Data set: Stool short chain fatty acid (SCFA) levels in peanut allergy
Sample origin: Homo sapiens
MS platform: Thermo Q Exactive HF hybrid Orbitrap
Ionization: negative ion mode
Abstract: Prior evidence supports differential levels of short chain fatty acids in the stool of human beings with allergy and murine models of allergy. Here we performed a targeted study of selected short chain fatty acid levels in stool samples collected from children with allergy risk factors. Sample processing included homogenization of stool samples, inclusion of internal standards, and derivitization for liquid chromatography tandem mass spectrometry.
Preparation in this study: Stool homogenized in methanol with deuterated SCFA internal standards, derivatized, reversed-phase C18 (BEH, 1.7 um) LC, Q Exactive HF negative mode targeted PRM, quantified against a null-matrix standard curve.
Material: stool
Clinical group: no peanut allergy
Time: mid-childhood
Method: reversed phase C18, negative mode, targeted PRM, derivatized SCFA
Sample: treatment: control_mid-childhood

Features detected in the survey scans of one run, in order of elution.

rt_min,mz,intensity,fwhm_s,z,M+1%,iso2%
10.60,471.0099,8.6e3,8,-,-,-
10.60,335.0542,7.8e3,7,-,-,-
10.60,315.0644,7.3e3,3,-,-,-
10.60,331.0592,7.1e3,1,-,-,-
10.60,297.0476,2.5e4,3,-,-,-
10.60,404.9812,8.4e3,29,-,-,-
10.60,251.0150,7.1e3,5,-,-,-
10.61,229.8744,8.3e3,7,-,-,-
10.61,421.0321,8.2e3,2,-,-,-
10.61,187.9415,7.2e3,4,-,-,-
10.61,299.0170,8.0e3,6,-,-,-
10.61,153.8679,7.9e3,2,-,-,-
10.61,228.1324,7.6e3,2,-,-,-
10.61,245.0017,7.5e3,4,-,-,-
10.61,330.8998,7.5e3,9,-,-,-
10.61,465.0554,5.7e3,3,-,-,-
10.62,385.0146,1.1e4,3,-,-,-
10.62,393.0202,7.2e3,2,-,-,-
10.62,285.0372,7.2e3,10,-,-,-
10.62,457.2455,6.9e3,2,-,-,-
10.62,282.9541,6.7e3,1,-,-,-
10.62,475.0231,6.5e3,5,-,-,-
10.62,235.9904,1.3e4,5,-,-,-
10.63,347.1004,2.0e4,3,-,-,-
10.63,262.1201,9.3e3,2,-,-,-
10.63,330.1102,7.1e3,2,-,-,-
10.63,219.0450,7.0e3,2,-,-,-
10.63,161.9130,6.3e3,3,-,-,-
10.63,221.9028,6.2e3,3,-,-,-
10.64,320.0813,2.8e4,3,-,-,-
10.64,399.0276,8.2e3,7,-,-,-
10.64,322.0784,9.0e3,2,-,-,-
10.64,449.0442,6.3e3,3,-,-,-
10.65,258.9164,9.0e3,16,-,-,-
10.65,184.9181,8.9e3,4,-,-,-
10.65,262.8517,7.2e3,9,-,-,-
10.65,219.9500,6.8e3,2,-,-,-
10.65,174.9148,5.9e3,3,-,-,-
10.65,281.0060,1.1e4,7,-,-,-
10.65,267.9092,8.4e3,6,-,-,-
10.65,299.0123,8.1e3,4,-,-,-
10.65,174.9981,7.5e3,4,-,-,-
10.65,176.9516,6.7e3,2,-,-,-
10.65,425.0062,6.2e3,3,-,-,-
10.66,338.9893,7.3e3,6,-,-,-
10.66,239.0147,7.5e3,8,-,-,-
10.67,262.9957,1.1e4,26,-,-,-
10.67,342.9841,9.8e3,14,-,-,-
10.67,209.9188,7.2e3,2,-,-,-
10.67,156.8942,6.5e3,2,-,-,-
10.67,235.9909,1.2e4,5,-,-,-
10.67,319.0806,8.3e3,3,-,-,-
10.67,322.9979,6.4e3,3,-,-,-
10.67,166.0140,6.4e3,7,-,-,-
10.67,217.8540,7.7e3,4,-,-,-
10.68,322.9940,8.9e3,12,-,-,-
10.68,466.9984,8.6e3,11,-,-,-
10.68,311.8341,7.7e3,14,-,-,-
10.68,375.0294,7.2e3,3,-,-,-
10.68,153.8679,7.1e3,4,-,-,-
10.68,323.0338,6.8e3,5,-,-,-
10.68,254.9900,6.2e3,4,-,-,-
10.68,248.0803,1.1e4,16,-,-,-
10.68,312.9927,7.7e3,6,-,-,-
10.68,330.8999,7.1e3,2,-,-,-
10.68,242.1763,6.8e3,3,-,-,-
10.69,218.0571,8.5e3,2,-,-,-
10.69,304.9151,8.1e3,24,-,-,-
10.69,230.9884,6.3e3,3,-,-,-
10.69,302.8995,6.2e3,2,-,-,-
10.69,152.0220,1.5e4,3,-,-,-
10.69,475.0229,6.5e3,2,-,-,-
10.70,255.1515,1.8e4,3,-,-,-
10.70,377.0450,7.2e3,6,-,-,-
10.70,227.0112,7.0e3,3,-,-,-
10.70,160.8414,6.7e3,3,-,-,-
10.70,404.9812,8.9e3,15,-,-,-
10.70,397.2275,8.7e3,6,-,-,-
10.70,315.0643,7.8e3,3,-,-,-
10.70,345.0387,7.8e3,7,-,-,-
10.70,212.9969,7.7e3,7,-,-,-
10.70,273.9189,7.2e3,6,-,-,-
10.70,154.9955,7.1e3,2,-,-,-
10.71,235.9902,1.2e4,4,-,-,-
10.71,229.1447,1.7e4,4,-,-,-
10.71,397.0106,8.8e3,7,-,-,-
10.71,306.9991,8.4e3,5,-,-,-
10.71,245.0047,8.3e3,11,-,-,-
10.71,449.0441,6.4e3,2,-,-,-
10.72,422.1844,1.6e4,3,-,-,-
10.72,285.0372,6.1e3,2,-,-,-
10.72,377.0250,8.3e3,8,-,-,-
10.72,282.9502,8.0e3,14,-,-,-
10.72,459.0283,7.6e3,3,-,-,-
10.72,174.9979,7.3e3,4,-,-,-
10.72,297.0372,7.3e3,3,-,-,-
10.72,221.9029,6.5e3,3,-,-,-
10.72,327.9745,6.3e3,2,-,-,-
10.72,298.8879,5.9e3,2,-,-,-
10.73,166.9262,8.9e3,5,-,-,-
10.73,368.9796,7.9e3,2,-,-,-
10.73,259.9342,5.9e3,2,-,-,-
10.73,426.9830,8.5e3,10,-,-,-
10.73,409.0312,8.2e3,6,-,-,-
10.73,481.0301,8.1e3,9,-,-,-
10.73,239.0147,6.9e3,2,-,-,-
10.73,377.0025,6.6e3,3,-,-,-
10.73,499.0049,6.0e3,3,-,-,-
10.74,315.1819,1.3e4,3,-,-,-
10.74,185.1179,9.0e3,10,-,-,-
10.74,152.9962,8.1e3,10,-,-,-
10.74,302.8996,6.7e3,2,-,-,-
10.74,299.0124,9.0e3,3,-,-,-
10.74,338.9888,8.5e3,4,-,-,-
10.74,485.0255,8.3e3,7,-,-,-
10.74,156.8941,7.0e3,2,-,-,-
10.74,162.9982,5.9e3,2,-,-,-
10.75,214.9937,2.0e4,9,-,-,-
10.75,360.9939,8.7e3,11,-,-,-
10.75,257.0257,7.3e3,5,-,-,-
10.75,192.9891,7.7e3,12,-,-,-
10.75,299.0171,7.1e3,3,-,-,-
10.76,306.9826,1.1e4,9,-,-,-
10.76,465.0550,7.3e3,3,-,-,-
10.77,230.9091,7.8e3,6,-,-,-
10.77,429.0180,7.7e3,8,-,-,-
10.77,187.8885,6.9e3,5,-,-,-
10.77,411.0109,9.1e3,7,-,-,-
10.77,475.0233,8.5e3,5,-,-,-
10.77,425.0265,8.4e3,3,-,-,-
10.77,241.9940,7.6e3,4,-,-,-
10.77,377.2737,7.5e3,3,-,-,-
10.77,282.9816,7.4e3,4,-,-,-
10.78,372.1401,1.1e4,2,-,-,-
10.78,234.9121,7.7e3,3,-,-,-
10.78,367.0604,7.2e3,6,-,-,-
10.78,319.0232,7.3e3,2,-,-,-
10.78,242.8750,7.1e3,4,-,-,-
10.78,451.0230,7.0e3,3,-,-,-
10.78,242.1764,6.2e3,3,-,-,-
10.78,165.0551,1.1e4,11,-,-,-
10.78,393.0204,8.1e3,3,-,-,-
10.78,379.0199,6.4e3,3,-,-,-
10.79,227.0112,8.4e3,5,-,-,-
10.79,159.8932,8.1e3,10,-,-,-
10.79,248.9965,6.7e3,2,-,-,-
10.79,174.9978,8.5e3,3,-,-,-
10.79,329.0233,8.3e3,5,-,-,-
10.79,485.0054,7.6e3,6,-,-,-
10.79,250.1453,7.3e3,9,-,-,-
10.79,151.0393,6.6e3,5,-,-,-
10.79,449.0440,6.3e3,2,-,-,-
10.80,483.3338,2.1e4,3,-,-,-
10.80,369.1212,1.7e4,3,-,-,-
10.80,292.0113,8.9e3,15,-,-,-
10.80,323.1157,8.8e3,2,-,-,-
10.80,490.9962,8.1e3,3,-,-,-
10.80,229.8745,7.4e3,2,-,-,-
10.80,319.0191,6.6e3,5,-,-,-
10.80,187.9415,6.4e3,3,-,-,-
10.81,256.8899,1.4e4,5,-,-,-
10.81,162.0191,8.3e3,6,-,-,-
10.81,234.9838,8.1e3,7,-,-,-
10.81,394.9768,8.0e3,3,-,-,-
10.81,259.9342,7.8e3,3,-,-,-
10.81,459.0483,7.5e3,3,-,-,-
10.81,219.8455,7.2e3,4,-,-,-
10.81,457.0326,7.1e3,3,-,-,-
10.82,429.0013,7.7e3,10,-,-,-
10.82,235.0202,7.5e3,2,-,-,-
10.82,286.9765,7.4e3,3,-,-,-
10.82,156.8941,6.4e3,3,-,-,-
10.82,343.0802,1.5e4,3,-,-,-
10.82,279.9552,8.6e3,8,-,-,-
10.82,365.1411,8.6e3,10,-,-,-
10.82,329.0436,8.2e3,9,-,-,-
10.82,229.9012,8.0e3,5,-,-,-
10.82,237.0157,7.2e3,3,-,-,-
10.82,381.0362,6.9e3,3,-,-,-
10.82,212.9967,6.7e3,3,-,-,-
10.82,299.0638,1.0e4,2,-,-,-
10.82,216.9372,8.8e3,11,-,-,-
10.82,257.0257,7.5e3,2,-,-,-
10.83,280.9862,1.8e4,7,-,-,-
10.83,272.0450,1.1e4,3,-,-,-
10.83,196.9468,9.8e3,16,-,-,-
10.83,420.8421,8.3e3,9,-,-,-
10.83,230.9000,7.3e3,4,-,-,-
10.83,267.9093,6.0e3,2,-,-,-
10.83,301.0279,5.9e3,2,-,-,-
10.83,254.8925,1.8e4,4,-,-,-
10.83,236.9993,8.7e3,21,-,-,-
10.84,193.9265,9.3e3,44,-,-,-
10.84,234.9120,7.4e3,2,-,-,-
10.84,239.0147,7.1e3,6,-,-,-
10.84,154.9955,6.7e3,7,-,-,-
10.84,351.1246,1.7e4,2,-,-,-
10.84,477.0389,1.0e4,44,-,-,-
10.84,265.8904,8.2e3,8,-,-,-
10.84,434.9919,7.9e3,15,-,-,-
